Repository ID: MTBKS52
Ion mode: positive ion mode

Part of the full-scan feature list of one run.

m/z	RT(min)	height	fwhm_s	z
102.093	1.67	6.1e0	3	-
365.085	1.67	1.6e1	5	-
228.972	1.69	4.9e1	4	-
128.950	1.69	1.7e1	8	-
361.972	1.69	1.1e1	4	-
229.156	1.71	1.9e1	5	-
171.153	1.71	4.1e0	5	-
113.970	1.74	2.1e1	3	-
101.040	1.74	1.2e1	3	-
111.042	1.75	9.7e0	3	-
102.055	1.76	5.5e0	5	-
121.063	1.77	3.2e1	8	-
141.964	1.78	9.0e1	11	-
190.073	1.78	3.4e1	3	-
121.068	1.78	2.8e1	5	-
157.023	1.78	1.2e1	8	-
130.054	1.79	6.1e1	5	-
172.054	1.79	3.3e1	4	-
141.960	1.82	7.8e1	6	-
689.174	1.82	5.5e0	4	-
193.935	1.82	5.1e0	4	-
236.935	1.83	6.1e0	4	-
130.967	1.84	4.3e1	4	-
113.037	1.84	2.5e1	3	-
230.979	1.86	2.3e1	3	-
137.072	1.86	1.7e1	4	-
141.014	1.87	1.3e1	5	-
213.985	1.89	6.2e1	3	-
102.024	1.89	1.5e1	4	-
258.981	1.89	1.9e1	5	-
113.969	1.90	3.5e1	8	-
111.019	1.92	1.7e1	3	-
128.950	1.94	2.0e1	7	-
140.956	1.94	4.1e0	4	-
711.112	1.95	4.4e0	4	-
114.970	1.96	1.4e1	5	-
101.057	1.96	7.1e0	6	-
121.067	1.97	2.3e1	3	-
156.970	1.98	9.4e0	4	-
112.010	1.98	8.1e0	5	-
